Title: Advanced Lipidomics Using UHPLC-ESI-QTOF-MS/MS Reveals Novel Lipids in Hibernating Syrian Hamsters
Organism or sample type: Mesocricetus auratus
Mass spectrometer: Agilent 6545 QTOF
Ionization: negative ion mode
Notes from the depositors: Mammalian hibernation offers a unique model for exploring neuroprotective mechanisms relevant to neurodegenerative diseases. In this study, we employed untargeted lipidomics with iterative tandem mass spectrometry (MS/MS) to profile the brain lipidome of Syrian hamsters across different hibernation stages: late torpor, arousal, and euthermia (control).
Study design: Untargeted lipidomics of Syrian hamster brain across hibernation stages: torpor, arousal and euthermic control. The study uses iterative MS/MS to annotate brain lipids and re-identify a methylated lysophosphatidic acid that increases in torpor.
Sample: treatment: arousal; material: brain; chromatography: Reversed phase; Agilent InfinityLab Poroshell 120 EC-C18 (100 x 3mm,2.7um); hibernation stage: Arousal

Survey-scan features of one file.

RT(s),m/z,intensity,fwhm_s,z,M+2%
225,399.322,2.1e3,5,1,-
226,146.966,2.5e3,22,-,-
227,334.282,1.8e3,4,-,-
227,176.948,9.5e2,37,-,-
230,111.004,2.7e3,33,-,-
230,143.991,1.8e3,23,-,-
230,551.010,8.1e2,38,-,-
231,169.983,1.1e3,43,-,-
231,117.018,7.6e2,12,-,-
233,515.351,1.1e3,3,-,-
233,415.282,7.3e2,2,-,-
233,546.317,3.9e3,3,1,-
233,710.323,1.1e3,4,-,-
233,172.998,8.4e2,42,-,-
233,792.326,7.7e2,4,-,-
233,572.311,7.6e2,3,-,-
234,628.320,2.0e3,4,1,-
234,593.019,1.4e3,24,-,-
234,1006.009,1.3e3,22,-,-
234,439.320,8.0e2,19,-,-
235,485.068,1.9e3,4,1,82
235,519.291,8.8e2,26,-,-
235,242.175,1.6e3,6,1,-
235,157.123,1.3e3,4,-,-
235,321.279,1.1e3,5,1,-
236,223.020,1.6e3,29,-,-
236,468.281,1.4e3,4,-,-
236,441.321,9.6e2,6,-,-
237,270.251,1.2e3,5,-,-
237,363.290,9.9e2,3,-,-
237,351.232,8.0e2,3,-,-
238,627.556,4.1e3,3,1,-
238,469.301,1.1e3,17,-,-
238,368.241,3.2e3,5,1,-
238,569.265,1.8e3,5,1,-
238,875.519,8.0e2,2,-,-
238,450.244,7.7e2,2,-,-
239,611.276,5.3e3,5,1,10
239,691.553,5.2e3,4,1,19
239,671.520,4.5e3,3,1,12
